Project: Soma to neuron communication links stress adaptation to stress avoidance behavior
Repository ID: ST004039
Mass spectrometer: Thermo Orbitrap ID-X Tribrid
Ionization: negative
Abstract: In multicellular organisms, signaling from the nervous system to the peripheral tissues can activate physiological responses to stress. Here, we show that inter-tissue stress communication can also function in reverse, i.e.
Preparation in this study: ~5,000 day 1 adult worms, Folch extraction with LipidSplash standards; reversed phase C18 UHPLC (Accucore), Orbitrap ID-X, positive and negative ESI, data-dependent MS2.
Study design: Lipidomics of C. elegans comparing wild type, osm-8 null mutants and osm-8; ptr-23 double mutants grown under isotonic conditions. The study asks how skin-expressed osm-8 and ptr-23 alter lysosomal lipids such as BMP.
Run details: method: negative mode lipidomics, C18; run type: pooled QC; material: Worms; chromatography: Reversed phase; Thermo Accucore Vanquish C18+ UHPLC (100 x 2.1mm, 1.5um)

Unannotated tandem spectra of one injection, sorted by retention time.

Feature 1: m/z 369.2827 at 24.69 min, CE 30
# over 50%
59.014; 369.283
# 15 to 50%
61.988; 71.932; 86.939; 99.009; 146.966

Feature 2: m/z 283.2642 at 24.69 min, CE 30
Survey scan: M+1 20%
# over 50%
283.264
# up to 4%
283.182; 283.198; 283.347

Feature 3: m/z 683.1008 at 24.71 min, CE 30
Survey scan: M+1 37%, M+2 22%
# over 50%
119.947; 146.965
# 15 to 50%
100.934; 121.029; 141.017; 143.991; 158.976; 173.027; 370.761; 622.576
# 4 to 15%
95.873; 203.207; 249.047; 403.262; 451.489

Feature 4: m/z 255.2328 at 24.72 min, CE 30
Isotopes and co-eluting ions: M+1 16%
# over 50%
255.233
# up to 4%
255.162; 255.303

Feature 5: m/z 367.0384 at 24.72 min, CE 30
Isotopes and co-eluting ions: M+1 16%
# over 50%
121.029; 203.032
# 15 to 50%
284.268
# 4 to 15%
59.014

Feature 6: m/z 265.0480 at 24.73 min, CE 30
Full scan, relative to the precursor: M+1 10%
# over 50%
121.029
# 4 to 15%
55.611; 59.861; 81.614; 118.211; 123.157; 126.617; 141.229; 155.624

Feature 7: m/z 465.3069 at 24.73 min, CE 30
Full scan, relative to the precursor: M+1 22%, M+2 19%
# over 50%
59.014
# 15 to 50%
100.007; 327.887; 405.287

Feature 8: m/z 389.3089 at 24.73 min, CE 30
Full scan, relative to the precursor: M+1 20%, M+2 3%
# over 50%
59.014
# 4 to 15%
143.991
# up to 4%
61.988; 100.933

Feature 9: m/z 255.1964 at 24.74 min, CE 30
# over 50%
255.233

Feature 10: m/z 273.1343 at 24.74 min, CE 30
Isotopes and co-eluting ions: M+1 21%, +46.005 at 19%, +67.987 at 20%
# over 50%
65.282; 106.457; 123.668; 149.590; 197.935; 239.441; 268.563

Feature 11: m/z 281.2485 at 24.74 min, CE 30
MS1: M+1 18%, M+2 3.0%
# over 50%
281.249
# 4 to 15%
116.972

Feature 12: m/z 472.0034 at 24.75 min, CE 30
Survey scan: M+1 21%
# over 50%
143.991
# 15 to 50%
61.988; 68.964; 119.987; 204.917; 317.137
# 4 to 15%
165.092

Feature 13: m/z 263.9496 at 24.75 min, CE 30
# over 50%
177.189

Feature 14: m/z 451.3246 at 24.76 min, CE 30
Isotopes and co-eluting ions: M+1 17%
# over 50%
121.030
# 15 to 50%
61.988
# 4 to 15%
90.953; 96.000; 143.991; 146.966; 206.008; 346.231

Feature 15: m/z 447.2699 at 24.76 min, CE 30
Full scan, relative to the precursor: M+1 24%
# over 50%
59.014; 141.017; 283.265; 365.269
# 15 to 50%
118.970; 119.947; 146.036; 333.361; 403.146

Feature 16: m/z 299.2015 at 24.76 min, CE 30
# over 50%
59.014; 299.202
# 15 to 50%
69.036; 156.181; 198.881; 217.004

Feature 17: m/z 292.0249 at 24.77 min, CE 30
# over 50%
59.014; 61.988
# 15 to 50%
173.084; 193.159; 248.203

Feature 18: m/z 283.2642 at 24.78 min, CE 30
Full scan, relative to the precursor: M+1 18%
# over 50%
283.264
# up to 4%
283.347

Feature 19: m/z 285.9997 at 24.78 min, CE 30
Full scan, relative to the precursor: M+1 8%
# over 50%
59.014
# 4 to 15%
55.385; 91.405; 122.034; 172.705

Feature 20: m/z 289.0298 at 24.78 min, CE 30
# over 50%
59.014
# 4 to 15%
60.017; 186.964; 204.975; 228.975
# up to 4%
61.988

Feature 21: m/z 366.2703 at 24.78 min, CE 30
# over 50%
119.947; 121.029; 203.033; 284.269
# 15 to 50%
308.972; 330.402

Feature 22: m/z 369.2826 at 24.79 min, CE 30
# over 50%
59.014; 369.284
# 15 to 50%
61.988; 99.009; 141.017; 146.966; 184.880; 221.757

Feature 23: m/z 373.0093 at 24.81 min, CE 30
# over 50%
61.988; 127.001
# 15 to 50%
141.017; 143.991; 238.974

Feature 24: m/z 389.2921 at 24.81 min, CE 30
# over 50%
59.014
# 4 to 15%
143.991
# up to 4%
61.989; 100.934

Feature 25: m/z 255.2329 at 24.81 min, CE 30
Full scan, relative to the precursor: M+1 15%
# over 50%
255.233
# up to 4%
255.204

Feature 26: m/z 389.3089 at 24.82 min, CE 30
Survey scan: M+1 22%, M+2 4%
# over 50%
59.014
# 4 to 15%
143.991
# up to 4%
61.988; 100.933

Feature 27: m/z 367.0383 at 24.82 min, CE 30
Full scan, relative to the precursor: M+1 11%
# over 50%
121.029; 203.033
# 15 to 50%
284.268
# 4 to 15%
59.014; 138.013; 141.018; 180.086; 308.970

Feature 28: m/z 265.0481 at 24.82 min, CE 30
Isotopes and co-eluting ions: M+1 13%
# over 50%
121.029
# 4 to 15%
58.937; 104.920; 154.922; 182.115; 237.736

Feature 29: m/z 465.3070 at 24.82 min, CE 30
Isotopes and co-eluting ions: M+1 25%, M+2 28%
# over 50%
59.014
# 15 to 50%
121.091; 267.241; 405.289

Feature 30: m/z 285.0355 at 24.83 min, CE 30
# over 50%
121.029
# 15 to 50%
59.014; 203.033
# 4 to 15%
109.958; 141.016

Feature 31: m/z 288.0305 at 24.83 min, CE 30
# over 50%
59.014
# 15 to 50%
227.973
# 4 to 15%
185.963; 203.973
# up to 4%
61.988; 228.981; 229.989

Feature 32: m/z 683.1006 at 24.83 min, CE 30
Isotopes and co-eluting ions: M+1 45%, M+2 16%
# over 50%
82.889; 103.090; 131.808; 363.861

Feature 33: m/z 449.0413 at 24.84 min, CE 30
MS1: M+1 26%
# over 50%
121.030; 203.032
# 15 to 50%
59.014; 141.018

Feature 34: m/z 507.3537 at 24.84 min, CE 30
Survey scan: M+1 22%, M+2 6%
# over 50%
59.014
# 15 to 50%
58.988; 178.989; 246.197; 266.825

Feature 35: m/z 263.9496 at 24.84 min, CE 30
# over 50%
59.942; 122.827; 141.213; 146.343; 154.768; 179.999

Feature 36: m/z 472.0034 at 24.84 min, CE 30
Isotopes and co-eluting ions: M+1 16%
# over 50%
143.991
# 15 to 50%
61.988; 181.978
# 4 to 15%
127.068

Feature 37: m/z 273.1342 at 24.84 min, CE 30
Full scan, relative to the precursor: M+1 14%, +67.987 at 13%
# over 50%
59.014; 80.969; 184.233; 214.752; 222.977; 273.136

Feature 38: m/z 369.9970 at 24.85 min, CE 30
# over 50%
59.014
# 15 to 50%
56.984; 61.989; 141.017; 206.007; 287.995

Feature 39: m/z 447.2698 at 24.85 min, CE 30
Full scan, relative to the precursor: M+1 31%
# over 50%
119.946; 283.265; 365.268
# 15 to 50%
59.014; 141.017; 143.993

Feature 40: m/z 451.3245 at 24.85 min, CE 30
# over 50%
121.029
# 15 to 50%
61.988; 146.967
# 4 to 15%
59.014; 119.947; 127.018; 141.017; 206.008

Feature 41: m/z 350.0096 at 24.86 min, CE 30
# over 50%
121.029
# 15 to 50%
59.014; 98.854; 101.990; 127.845; 163.182; 308.269; 308.682; 311.201

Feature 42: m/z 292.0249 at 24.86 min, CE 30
# over 50%
59.014; 61.988; 248.203
# 15 to 50%
92.044; 193.161

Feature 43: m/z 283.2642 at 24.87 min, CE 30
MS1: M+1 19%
# over 50%
283.264
# up to 4%
283.183; 283.347

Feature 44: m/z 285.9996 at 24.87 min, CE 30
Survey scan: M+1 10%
# over 50%
59.014
# 15 to 50%
121.030; 122.033

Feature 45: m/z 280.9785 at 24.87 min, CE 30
# over 50%
116.972
# 15 to 50%
84.970

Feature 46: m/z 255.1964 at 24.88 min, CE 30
# over 50%
255.233

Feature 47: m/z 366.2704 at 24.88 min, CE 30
# over 50%
119.947; 121.029; 203.033; 284.267
# 15 to 50%
52.062; 143.992; 223.866

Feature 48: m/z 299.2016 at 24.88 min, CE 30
# over 50%
59.014; 217.004; 299.202
# 15 to 50%
50.966; 122.034

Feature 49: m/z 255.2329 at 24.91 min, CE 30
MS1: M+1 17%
# over 50%
255.233
# up to 4%
255.204

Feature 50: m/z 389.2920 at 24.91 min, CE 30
# over 50%
59.014
# 4 to 15%
143.991
# up to 4%
61.988; 300.030

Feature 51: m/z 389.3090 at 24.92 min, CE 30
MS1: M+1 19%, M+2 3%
# over 50%
59.014
# 4 to 15%
143.991
# up to 4%
61.988; 100.934
